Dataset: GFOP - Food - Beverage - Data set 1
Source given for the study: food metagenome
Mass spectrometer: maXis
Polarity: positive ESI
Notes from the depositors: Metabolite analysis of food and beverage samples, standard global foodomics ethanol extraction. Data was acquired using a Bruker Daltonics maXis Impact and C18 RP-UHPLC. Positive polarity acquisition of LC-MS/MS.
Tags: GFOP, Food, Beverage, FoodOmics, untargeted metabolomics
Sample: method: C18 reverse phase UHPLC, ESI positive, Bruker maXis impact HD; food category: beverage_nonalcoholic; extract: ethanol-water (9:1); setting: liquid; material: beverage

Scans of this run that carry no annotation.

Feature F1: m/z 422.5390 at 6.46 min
98.975   17
131.003   53
132.968   17
149.013   100
164.984   23
167.024   63

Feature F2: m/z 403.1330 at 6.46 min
113.964   46
116.964   40
131.975   25
134.973   28
146.974   35
164.984   100
182.950   19
187.997   28
259.133   16
393.964   16

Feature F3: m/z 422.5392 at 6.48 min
131.002   100
149.014   93
167.024   37
297.488   16
307.495   16
317.496   36
327.500   17
376.516   16

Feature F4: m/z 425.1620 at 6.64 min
131.002   22
149.011   17
164.985   25
279.031   16
295.062   40
313.036   46
335.096   25
351.125   46
369.102   100
370.105   17

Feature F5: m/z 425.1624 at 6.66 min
149.014   28
164.984   53
279.028   24
295.061   29
307.135   28
313.037   60
335.092   35
351.126   57
369.100   100
370.105   37

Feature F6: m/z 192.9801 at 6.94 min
110.073   7
116.963   15
134.974   14
135.046   12
138.067   19
164.983   22
165.070   31
189.069   100
190.077   87
191.085   93

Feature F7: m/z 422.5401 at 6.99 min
131.002   71
149.015   100
150.029   18
166.984   15
167.020   22
331.947   20

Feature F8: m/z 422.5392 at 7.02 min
131.001   69
149.013   100
150.027   13
164.987   13
167.021   27
413.980   19

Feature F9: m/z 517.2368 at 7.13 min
149.013   21
167.023   13
228.968   35
246.979   100
264.990   17
369.161   13
425.189   87
426.193   20
443.198   65
444.202   12

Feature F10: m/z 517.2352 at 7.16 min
131.001   14
149.013   24
167.023   14
228.968   32
246.980   100
369.162   14
425.189   88
426.191   20
443.199   70
444.202   13

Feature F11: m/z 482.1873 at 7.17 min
146.975   5
148.991   6
162.989   7
164.985   100
165.987   6
166.986   5
244.942   11
262.952   5
361.204   22
362.207   6

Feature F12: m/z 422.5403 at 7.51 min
131.003   71
149.013   100
164.982   30
166.982   22
167.025   17
